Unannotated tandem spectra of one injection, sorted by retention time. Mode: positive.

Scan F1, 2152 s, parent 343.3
[105.0 9]; [109.1 6]; [139.1 6]; [149.0 6]; [161.9 6]; [184.1 100]; [185.1 7]; [245.9 6]; [264.3 51]; [265.3 9]

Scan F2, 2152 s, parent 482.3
[109.1 5]; [111.1 5]; [151.2 7]; [187.2 5]; [249.3 5]; [267.3 7]; [285.3 15]; [310.3 13]; [341.3 100]; [342.3 34]

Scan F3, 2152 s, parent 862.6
[264.3 51]; [502.5 33]; [520.5 100]; [521.5 40]; [522.5 14]; [666.5 6]; [683.6 8]; [725.6 20]; [726.6 11]; [727.6 7]

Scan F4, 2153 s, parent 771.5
[117.1 8]; [159.0 10]; [184.1 8]; [227.0 59]; [294.9 19]; [362.9 32]; [404.9 10]; [430.9 25]; [666.5 10]; [771.5 100]

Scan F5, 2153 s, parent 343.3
[95.1 8]; [105.0 7]; [125.0 9]; [136.1 7]; [184.1 100]; [240.2 9]; [256.3 10]; [264.3 60]; [265.3 21]; [343.2 15]

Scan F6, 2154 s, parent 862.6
[184.1 8]; [264.3 68]; [265.3 12]; [282.3 11]; [502.5 13]; [520.5 100]; [521.5 40]; [522.5 18]; [725.6 26]; [726.6 8]

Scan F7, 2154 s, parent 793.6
[168.1 26]; [184.1 12]; [204.1 29]; [227.0 21]; [362.9 12]; [666.5 31]; [667.5 21]; [725.6 100]; [726.6 16]; [727.6 17]

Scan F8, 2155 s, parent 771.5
[133.1 10]; [134.1 7]; [177.1 8]; [197.1 8]; [227.0 63]; [294.9 8]; [362.9 45]; [430.9 19]; [498.9 8]; [771.5 100]

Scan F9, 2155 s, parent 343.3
[95.1 6]; [113.6 7]; [133.1 7]; [184.1 100]; [185.1 10]; [256.3 7]; [264.3 37]; [265.3 7]; [266.3 6]; [297.3 13]

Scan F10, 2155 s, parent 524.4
[104.1 4]; [184.1 100]; [185.1 7]; [186.1 5]; [255.2 4]; [270.3 21]; [271.3 3]; [283.3 14]; [284.3 3]; [522.6 4]

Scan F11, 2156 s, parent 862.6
[264.3 47]; [265.3 10]; [502.5 22]; [503.5 11]; [520.5 100]; [521.5 46]; [522.5 12]; [725.6 27]; [726.6 13]; [844.6 11]

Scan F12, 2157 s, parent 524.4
[125.0 7]; [184.1 100]; [185.1 10]; [255.2 2]; [270.3 14]; [271.3 3]; [283.3 7]; [284.3 2]; [298.3 3]; [522.6 5]

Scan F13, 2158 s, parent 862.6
[264.3 37]; [265.3 16]; [282.3 14]; [502.5 21]; [503.5 12]; [520.5 100]; [521.5 48]; [666.5 9]; [725.6 9]; [726.6 12]

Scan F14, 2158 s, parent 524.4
[125.0 5]; [184.0 3]; [184.1 100]; [185.1 14]; [186.1 3]; [270.3 12]; [283.3 6]; [288.3 3]; [339.3 7]; [342.3 3]

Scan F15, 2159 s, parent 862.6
[264.3 56]; [265.3 17]; [502.5 12]; [504.5 12]; [520.5 100]; [521.5 30]; [522.5 21]; [538.5 10]; [725.6 15]; [845.6 11]

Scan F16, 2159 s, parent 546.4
[137.1 8]; [147.0 100]; [209.1 10]; [211.1 12]; [341.3 59]; [342.3 20]; [363.3 9]; [487.3 52]; [488.3 10]; [546.4 11]

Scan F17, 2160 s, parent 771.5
[121.1 7]; [127.3 7]; [177.1 7]; [184.1 10]; [186.1 7]; [227.0 67]; [228.0 14]; [362.9 79]; [430.9 16]; [771.5 100]

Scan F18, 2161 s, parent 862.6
[264.3 56]; [282.3 11]; [490.5 10]; [502.5 16]; [503.5 9]; [520.5 100]; [521.5 55]; [522.5 10]; [725.6 16]; [726.6 11]

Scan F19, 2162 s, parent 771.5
[159.0 14]; [227.0 62]; [229.0 6]; [362.9 20]; [387.3 7]; [430.9 22]; [431.9 8]; [498.9 13]; [546.4 8]; [771.5 100]

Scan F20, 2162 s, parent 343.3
[163.1 7]; [184.1 100]; [184.2 6]; [185.1 10]; [205.1 7]; [213.0 6]; [256.3 9]; [264.3 45]; [265.3 23]; [266.3 9]

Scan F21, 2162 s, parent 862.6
[264.3 37]; [265.3 10]; [282.3 9]; [502.5 12]; [503.5 8]; [520.5 100]; [521.5 34]; [725.6 16]; [726.6 9]; [844.6 7]

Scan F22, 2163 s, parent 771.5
[121.1 8]; [159.0 16]; [164.0 8]; [227.0 56]; [345.2 11]; [362.9 37]; [430.9 20]; [481.3 8]; [632.5 8]; [771.5 100]

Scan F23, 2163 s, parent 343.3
[82.9 9]; [105.1 9]; [133.1 8]; [163.1 15]; [184.1 100]; [195.1 10]; [264.3 92]; [265.3 14]; [341.4 15]; [343.2 8]

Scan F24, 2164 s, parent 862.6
[227.0 9]; [264.3 55]; [265.3 14]; [502.5 21]; [503.5 8]; [520.5 100]; [521.5 37]; [522.5 11]; [725.6 11]; [726.6 10]

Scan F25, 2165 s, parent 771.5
[159.0 7]; [164.0 8]; [227.0 63]; [268.9 8]; [294.9 14]; [362.9 31]; [368.2 8]; [430.9 41]; [438.9 8]; [771.5 100]

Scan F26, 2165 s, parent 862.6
[264.3 36]; [265.3 12]; [282.3 9]; [502.5 22]; [503.5 13]; [520.5 100]; [521.5 50]; [538.5 8]; [725.6 21]; [844.6 9]

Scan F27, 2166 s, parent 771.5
[159.0 30]; [201.0 14]; [227.0 71]; [228.0 14]; [242.9 9]; [294.9 15]; [362.9 43]; [430.9 27]; [498.9 11]; [771.5 100]

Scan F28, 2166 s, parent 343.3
[99.0 7]; [184.0 7]; [184.1 100]; [186.1 8]; [250.3 8]; [256.3 13]; [257.3 10]; [264.3 57]; [265.3 10]; [343.2 11]

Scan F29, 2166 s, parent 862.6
[264.3 55]; [265.3 14]; [266.3 7]; [282.3 9]; [502.5 18]; [520.5 100]; [521.5 41]; [522.5 12]; [666.5 8]; [725.6 16]

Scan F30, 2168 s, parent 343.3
[109.1 6]; [153.3 7]; [184.1 100]; [185.1 7]; [256.3 7]; [264.3 61]; [265.3 11]; [266.3 7]; [296.3 7]; [343.2 9]

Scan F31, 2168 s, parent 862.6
[252.3 10]; [264.3 46]; [265.3 9]; [502.5 21]; [503.5 9]; [520.5 100]; [521.5 64]; [522.5 12]; [725.6 17]; [844.6 10]

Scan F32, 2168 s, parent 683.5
[175.0 11]; [211.1 9]; [227.0 17]; [295.0 12]; [325.2 11]; [325.3 8]; [341.0 9]; [551.3 10]; [619.4 14]; [683.5 100]

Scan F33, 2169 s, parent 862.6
[264.3 51]; [265.3 13]; [502.5 14]; [503.5 11]; [520.5 100]; [521.5 48]; [522.5 12]; [725.6 20]; [726.6 8]; [844.6 8]

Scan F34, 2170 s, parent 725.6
[131.1 8]; [133.1 10]; [147.0 15]; [291.2 12]; [542.5 57]; [543.5 26]; [666.5 100]; [667.5 41]; [668.5 13]; [725.6 68]

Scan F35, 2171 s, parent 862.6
[264.3 42]; [265.3 9]; [282.3 10]; [490.5 6]; [502.5 23]; [503.5 6]; [520.5 100]; [521.5 36]; [522.5 10]; [725.6 15]

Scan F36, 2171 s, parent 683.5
[133.1 15]; [134.1 7]; [177.1 7]; [227.0 25]; [228.1 7]; [230.1 8]; [302.2 7]; [366.1 7]; [434.9 8]; [683.5 100]

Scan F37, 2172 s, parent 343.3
[134.1 7]; [184.1 100]; [185.1 13]; [226.1 8]; [240.2 16]; [256.3 7]; [264.3 59]; [265.3 22]; [301.2 7]; [341.4 7]

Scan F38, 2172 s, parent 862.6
[264.3 55]; [265.3 9]; [282.3 9]; [502.5 32]; [503.5 7]; [520.5 100]; [521.5 41]; [666.5 7]; [725.6 13]; [844.6 8]

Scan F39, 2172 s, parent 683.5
[133.1 6]; [227.0 16]; [292.3 6]; [332.1 7]; [343.2 6]; [365.2 6]; [432.9 7]; [526.3 6]; [680.6 9]; [683.5 100]

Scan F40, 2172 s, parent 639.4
[160.0 7]; [227.0 13]; [228.0 6]; [229.0 6]; [235.2 7]; [281.3 6]; [284.3 7]; [324.3 6]; [362.9 9]; [639.4 100]

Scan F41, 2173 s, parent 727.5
[147.0 10]; [227.0 5]; [542.5 42]; [543.5 19]; [666.5 82]; [667.5 54]; [668.5 8]; [725.6 46]; [727.5 100]; [727.6 8]

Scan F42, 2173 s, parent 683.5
[133.1 7]; [146.2 6]; [149.0 5]; [177.1 5]; [227.0 16]; [235.1 5]; [266.0 5]; [391.2 5]; [598.0 6]; [683.5 100]

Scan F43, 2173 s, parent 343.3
[103.0 8]; [124.6 7]; [150.0 7]; [184.1 100]; [185.1 8]; [256.3 14]; [257.3 7]; [264.3 55]; [265.3 15]; [343.3 11]

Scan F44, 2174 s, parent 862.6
[264.3 58]; [265.3 13]; [502.5 12]; [503.5 10]; [520.5 100]; [521.5 46]; [522.5 13]; [666.5 10]; [725.6 14]; [726.6 9]

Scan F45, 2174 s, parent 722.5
[133.1 40]; [147.0 16]; [165.1 12]; [175.1 14]; [177.1 20]; [184.1 20]; [291.2 22]; [542.5 56]; [666.5 100]; [667.5 35]

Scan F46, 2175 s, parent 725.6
[133.1 21]; [147.0 18]; [177.1 12]; [291.2 18]; [542.5 71]; [543.5 25]; [666.5 100]; [667.5 45]; [668.5 16]; [725.6 62]

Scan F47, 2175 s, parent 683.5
[133.1 5]; [134.1 3]; [213.2 3]; [293.2 4]; [310.0 3]; [337.1 5]; [357.1 3]; [359.0 3]; [485.0 3]; [683.5 100]

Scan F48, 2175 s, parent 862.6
[264.3 42]; [265.3 9]; [282.3 15]; [502.5 35]; [520.5 100]; [521.5 45]; [522.5 14]; [666.5 9]; [725.6 18]; [726.6 12]

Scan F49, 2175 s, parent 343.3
[113.1 7]; [125.0 11]; [131.3 7]; [184.1 100]; [185.1 14]; [203.1 7]; [240.2 18]; [256.3 8]; [264.3 64]; [265.3 24]

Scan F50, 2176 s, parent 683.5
[104.1 3]; [119.1 3]; [133.1 5]; [148.1 3]; [158.1 3]; [227.0 3]; [380.3 3]; [441.1 3]; [542.5 4]; [683.5 100]

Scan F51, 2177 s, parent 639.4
[76.5 7]; [103.4 7]; [156.1 10]; [207.1 8]; [227.0 14]; [292.1 10]; [419.2 9]; [637.5 8]; [639.3 8]; [639.4 100]

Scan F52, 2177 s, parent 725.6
[133.1 10]; [147.0 15]; [247.2 15]; [291.2 9]; [542.5 46]; [543.5 22]; [666.5 100]; [667.5 52]; [668.5 11]; [725.6 56]

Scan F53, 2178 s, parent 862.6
[264.3 30]; [265.3 17]; [282.3 9]; [490.5 7]; [502.5 14]; [520.5 100]; [521.5 26]; [522.5 8]; [725.6 11]; [726.6 5]

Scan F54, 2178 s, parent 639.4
[121.0 8]; [137.1 6]; [160.0 6]; [178.1 7]; [184.1 6]; [195.2 7]; [227.0 12]; [242.1 6]; [365.1 7]; [639.4 100]

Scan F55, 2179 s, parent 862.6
[264.3 50]; [265.3 10]; [282.3 7]; [502.5 13]; [503.5 6]; [520.5 100]; [521.5 29]; [522.5 7]; [725.6 10]; [844.6 10]

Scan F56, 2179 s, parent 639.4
[171.0 7]; [195.1 5]; [227.0 10]; [229.0 9]; [248.2 6]; [284.3 6]; [309.3 6]; [365.1 7]; [391.3 7]; [639.4 100]

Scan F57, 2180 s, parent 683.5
[133.1 2]; [134.1 2]; [135.0 1]; [227.0 6]; [228.0 2]; [229.0 2]; [294.9 2]; [342.3 2]; [362.9 2]; [683.5 100]

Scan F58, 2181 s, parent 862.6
[264.3 52]; [265.3 15]; [502.5 15]; [520.5 100]; [521.5 37]; [522.5 8]; [523.5 6]; [725.6 20]; [726.6 7]; [844.6 12]

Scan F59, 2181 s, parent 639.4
[153.0 6]; [159.0 6]; [169.1 6]; [227.0 18]; [228.0 8]; [229.0 12]; [309.2 6]; [420.2 7]; [482.3 6]; [639.4 100]

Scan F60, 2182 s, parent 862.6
[227.0 8]; [264.3 57]; [265.3 12]; [282.3 7]; [502.5 24]; [503.5 8]; [520.5 100]; [521.5 46]; [725.6 19]; [844.6 8]

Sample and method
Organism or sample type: Homo sapiens
MS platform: maXis
Study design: Sputum samples from people with cystic fibrosis are compared with samples from non-CF (healthy) individuals by LC-MS/MS on a maXis instrument. The design supports a comparison of disease groups.
This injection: clinical group: non-CF healthy; material: sputum; method: maXis instrument, HPLC
Data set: CF sputum HPLC CF v non-CF maxis
MassIVE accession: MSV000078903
